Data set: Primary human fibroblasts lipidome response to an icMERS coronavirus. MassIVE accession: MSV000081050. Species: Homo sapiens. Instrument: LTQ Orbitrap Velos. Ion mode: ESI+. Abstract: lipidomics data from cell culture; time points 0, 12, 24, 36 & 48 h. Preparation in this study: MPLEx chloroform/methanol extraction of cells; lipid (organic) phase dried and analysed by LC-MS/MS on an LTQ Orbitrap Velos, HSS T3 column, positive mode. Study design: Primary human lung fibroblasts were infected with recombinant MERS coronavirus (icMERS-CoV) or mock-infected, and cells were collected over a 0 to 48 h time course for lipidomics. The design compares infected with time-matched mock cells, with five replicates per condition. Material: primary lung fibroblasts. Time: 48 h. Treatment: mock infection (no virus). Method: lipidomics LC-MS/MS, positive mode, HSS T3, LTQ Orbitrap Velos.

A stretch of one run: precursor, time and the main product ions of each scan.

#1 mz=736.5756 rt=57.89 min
184.0734	999
185.0769	248
186.0776	115

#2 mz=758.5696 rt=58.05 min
184.0271	999
603.6682	115
698.6428	111
699.6390	41

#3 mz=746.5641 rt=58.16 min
605.6271	999
184.0067	568
604.6776	164
603.6727	94

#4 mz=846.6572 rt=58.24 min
184.0734	999
663.5319	198
705.5804	150
787.5245	81
146.9818	67

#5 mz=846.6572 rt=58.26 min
787.6307	999
705.6774	969
661.6902	651
788.6547	287
663.6608	202
808.7635	128
183.9783	111
660.7330	79
786.7393	48
659.7564	42

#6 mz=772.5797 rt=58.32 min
631.7027	999
184.0138	739
630.7380	361
629.7202	105
603.7245	52
712.6117	45
184.9294	43

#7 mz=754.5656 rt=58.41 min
390.3085	999
164.0083	899
613.5151	879
391.3116	763
695.5052	611
591.5348	598
146.9816	511
389.3047	492
711.4930	484
184.0734	466
571.4638	414
120.9660	265
364.2604	160
365.2652	155
549.5376	147
549.4666	101
266.2836	91
366.2701	65

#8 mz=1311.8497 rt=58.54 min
1294.0408	999
760.8183	574
1090.8035	536
928.8563	336
946.8816	218
786.6248	197
1277.0399	174
553.5128	161
690.4717	160
787.8320	156
850.8647	156
584.5186	155
971.7542	155
761.9061	123
604.8409	110
1083.0133	104
863.9470	84
750.4635	83

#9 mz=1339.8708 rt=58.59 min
760.8181	999
786.8079	910
787.9578	515
631.7875	492
1137.0150	464
1118.0164	407
1014.7236	396
788.8549	387
1322.0497	380
954.9327	264
749.7601	256
634.8365	238
1278.9757	196
833.6606	194
732.5180	184
1118.8843	173
1140.3834	170
553.8278	170

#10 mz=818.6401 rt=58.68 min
633.5956	999
183.9775	323
759.6494	143
677.4805	123
760.6641	119
775.6761	63
504.3838	51

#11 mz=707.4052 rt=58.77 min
184.0733	999
185.0770	105
322.0140	102
95.0852	57
109.1010	41

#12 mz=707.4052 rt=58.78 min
351.3452	999
690.3840	554
184.0049	447
322.0000	333
333.3588	289
689.2823	73

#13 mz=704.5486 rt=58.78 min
184.0733	999
340.2925	313
341.2953	193
339.2891	155
185.0765	46
365.2647	41

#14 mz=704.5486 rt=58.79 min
365.2992	999
364.3232	728
366.2827	498
686.6523	319
340.3289	262
339.3246	148
391.3429	135
341.3292	130
184.0041	126
685.6421	123
392.3151	93
390.3227	92

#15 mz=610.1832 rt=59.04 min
355.0703	999
221.0846	296
285.0099	256
281.0514	182
299.0620	160
149.0450	154
400.9850	150
239.0952	109
415.0371	106
266.9992	76
418.9955	57
344.9771	42

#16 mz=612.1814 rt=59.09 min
357.0680	999
355.0708	675
356.0709	526
221.0847	368
285.0100	246
149.0451	245
402.9832	180
281.0516	178
287.0072	175
299.0622	152
239.0953	138
417.0356	136
223.0813	135
286.0102	126
222.0853	121
283.0489	119
301.0594	110
282.0520	90

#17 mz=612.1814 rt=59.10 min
357.0966	999
355.2951	729
356.1909	620
579.2117	79
373.1592	51
281.1613	45
221.1681	42

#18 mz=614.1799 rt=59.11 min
357.0675	999
359.0656	559
358.0677	506
356.0707	313
223.0808	265
287.0068	254
149.0448	227
221.0842	213
355.0703	205
283.0480	197
301.0587	159
404.9810	141
151.0413	126
402.9807	123
241.0915	119
222.0851	114
285.0095	106
419.0322	98

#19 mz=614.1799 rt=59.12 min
357.0905	999
359.0578	682
358.0664	509
356.0925	272
355.1053	188
581.1374	90
597.2542	55
373.1786	55
283.0329	43

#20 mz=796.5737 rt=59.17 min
655.7059	999
184.0208	297
737.6428	147
654.9593	55

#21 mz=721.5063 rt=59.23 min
184.0666	999
580.6535	453
703.8895	187
185.1176	142
597.7458	123
704.7258	87
575.7131	72
186.0976	51
579.8463	51
538.9075	41
452.6590	41

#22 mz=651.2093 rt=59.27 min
632.7939	999
633.7292	927
595.5925	193
262.2762	100
615.7510	91
609.6324	65
277.2732	62
634.5928	56
366.4305	50
479.4355	50
173.1430	49
221.0427	48
355.1956	45
616.7372	43
488.7225	42
183.0987	40
593.7558	40

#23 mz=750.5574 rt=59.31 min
184.0732	999
185.0766	273
707.4916	158
164.0083	116
186.0774	105
387.2909	89
551.2984	65
609.5089	60
587.5425	56
607.3980	50
328.0523	47
146.9822	47
391.8865	45
401.9220	45
667.9442	44
427.4603	43
315.0923	43
388.0350	42

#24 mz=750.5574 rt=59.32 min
184.0039	999
707.6105	670
364.3734	323
625.7102	280
390.3158	261
392.3749	235
663.5660	235
626.6090	233
185.0895	231
387.4437	168
732.7330	142
609.7131	85
361.3525	73
412.4649	68
565.6817	55
359.2784	50
164.1676	41

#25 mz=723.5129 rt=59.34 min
664.6864	999
599.6831	741
663.7211	306
577.3836	53
608.6829	46

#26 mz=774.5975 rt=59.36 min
731.6254	999
184.0268	922
633.6648	162
651.6759	90
414.3485	77

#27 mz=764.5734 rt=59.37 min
183.9887	999
584.6203	820
378.2764	667
185.0203	414
186.0835	333
579.6073	282
387.2750	266
602.6279	222
264.2999	188
236.2133	184
746.7156	162
663.6336	139
586.6673	117
664.5187	116
623.6292	96
665.6094	80
187.0881	52
392.4611	48

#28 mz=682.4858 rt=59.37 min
665.6964	999
664.7611	545
562.6345	121
470.5426	81
261.2541	61
428.4724	59
541.4928	56
540.7006	46
622.5635	45
423.4407	42
341.2210	41

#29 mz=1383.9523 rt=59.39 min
1020.8936	999
1367.2815	334
696.4343	148
1182.9589	140
817.6428	100
387.4471	73
1094.0231	73

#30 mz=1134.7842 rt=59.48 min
1116.8958	999
630.7082	632
954.8399	222
972.8507	110
648.7384	97
792.7895	89

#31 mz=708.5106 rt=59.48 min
552.3323	999
608.3949	605
496.2685	582
551.3295	299
495.2668	299
664.4574	124
607.3905	92
184.0733	41

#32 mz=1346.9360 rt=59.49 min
1144.9579	999
1311.9235	835
981.9724	649
1011.6353	574
1143.9241	474
656.8319	406
522.1885	377
763.7635	375
1268.5596	371
760.7751	290
759.0175	269
1286.8229	261
982.7978	230
691.6159	174
709.4120	121
980.9223	112

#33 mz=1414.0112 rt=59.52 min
719.7269	999
1395.4663	896
1084.4093	701
809.8114	687
1356.3932	678
521.2817	449
1047.1752	336
863.8602	335
1048.0258	176

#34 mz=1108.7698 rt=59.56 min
1090.8228	999
604.6499	578
928.8135	172
946.7543	140
622.7470	93
766.7265	89
784.7328	54

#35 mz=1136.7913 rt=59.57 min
1118.8838	999
632.7271	334
631.7432	273
630.7275	144
956.8325	134
974.9417	109
794.8070	60
973.9277	51
649.6802	43

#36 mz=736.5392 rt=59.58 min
184.0733	999
185.0768	273
186.0775	109
295.3186	94
294.3151	74

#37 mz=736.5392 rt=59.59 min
184.0284	999
663.5775	332
185.0281	237
294.3665	176
186.0309	101

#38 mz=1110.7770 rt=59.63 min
1092.8517	999
606.7350	290
605.7183	277
604.7402	207
930.8302	157
948.9449	72
948.2922	67
768.8039	60

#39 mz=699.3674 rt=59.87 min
682.4622	999
323.3818	881
324.3913	359
325.3627	356
681.7789	348
342.0908	212
305.3675	197
340.0851	135
680.5086	87
341.1273	63

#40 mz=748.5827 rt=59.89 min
607.6506	999
184.0168	464
606.7624	191
605.7318	94

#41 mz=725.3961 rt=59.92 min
627.6805	999
364.3526	423
681.7562	407
365.3298	294
600.6540	279
666.5323	255
682.7066	161
605.6964	152
707.6295	147
362.4082	134
601.7197	115
361.3817	113
706.7997	90
386.3994	51

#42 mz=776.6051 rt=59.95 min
183.9908	999
184.9823	207
733.5957	154
732.6334	67
392.2928	42
652.7245	42

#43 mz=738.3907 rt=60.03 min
614.6156	999
378.3179	782
695.6131	659
613.6436	244
183.9639	192
361.4127	190
679.6855	180
720.7148	133
597.7427	117
592.7333	76
663.5550	63
640.6689	46
340.3901	43

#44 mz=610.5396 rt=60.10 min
355.0697	999
221.0841	331
283.2633	282
285.0093	225
299.0613	176
149.0446	134
281.0515	129
400.9846	122
239.0949	103
415.0348	82
266.9991	78
339.2891	51
344.9752	44
418.9952	41

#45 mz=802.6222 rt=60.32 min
184.0291	999
185.0320	187
759.6855	139
758.6901	72

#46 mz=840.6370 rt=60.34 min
184.0232	999
185.0049	240
781.6533	205
655.7168	191
185.9790	74

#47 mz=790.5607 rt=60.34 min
184.0734	999
185.0769	256
186.0776	165
264.2684	113
262.2526	97
167.9797	81
441.2374	78
124.9997	70
506.2624	66
747.4881	47
185.9904	46

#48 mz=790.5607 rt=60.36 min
605.6131	999
183.9795	139
406.3469	117
385.3652	41

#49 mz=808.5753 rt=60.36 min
184.0734	999
625.5154	212
146.9819	133
749.5040	125
808.5798	86
603.5345	69

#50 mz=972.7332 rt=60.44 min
954.8610	999
630.7439	716
648.7187	100
792.9541	53
810.8214	41

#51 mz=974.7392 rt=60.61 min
956.9143	999
632.8776	323
631.9509	206
650.7814	204
630.7983	144
768.0146	99
392.3022	76
957.7624	74
851.6400	71
364.2768	66
338.1483	57
615.1060	47
645.6690	41
295.3243	40

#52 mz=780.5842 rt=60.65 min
388.2927	999
389.2960	666
391.3205	645
387.2892	519
184.0734	346
639.5717	243
393.2961	197
264.2686	167
392.2922	139
390.2770	114
265.2715	113
250.2530	96
394.2981	84
597.4842	68
294.3151	56
95.0852	53
295.3187	51
251.2564	49

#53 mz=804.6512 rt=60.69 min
392.3368	999
413.3416	393
786.6878	149
746.6894	68
619.6630	66
663.6561	64
418.4136	63

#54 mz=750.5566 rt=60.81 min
184.0733	999
185.0769	343
186.0776	300
187.0816	61
626.5141	57
707.4963	51
146.9817	48

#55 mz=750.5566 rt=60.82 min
183.9904	999
364.2908	476
184.9595	457
390.3017	449
186.0009	324
609.6724	317
626.6364	240
732.5683	169
625.7417	158
707.6310	151
387.3220	148
607.7003	104
392.3774	103
361.4067	101
608.7731	65
187.1421	62
565.6970	61

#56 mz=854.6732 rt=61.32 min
184.0733	999
671.4357	201
185.0772	117
854.6643	80

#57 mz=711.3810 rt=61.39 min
337.3331	999
694.2764	631
319.3006	230
340.0175	228
564.6053	219
586.6834	217
565.6016	78
587.7051	74
692.7667	40

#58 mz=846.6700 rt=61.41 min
661.7600	999
787.7014	871
684.7858	731
788.7739	580
184.0485	353
723.6656	183
803.8447	150
705.7787	143
786.7592	133
660.7289	71
828.7017	62
399.3291	51
659.8580	41

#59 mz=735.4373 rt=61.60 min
184.0733	999
294.3154	221
185.0769	216
186.0780	83

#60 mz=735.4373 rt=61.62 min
184.0363	999
380.4374	604
719.3549	335
379.4394	223
185.0078	196
322.0747	167
611.6489	102
612.6622	74
589.6733	64
323.1422	60
590.7849	49
186.1018	41
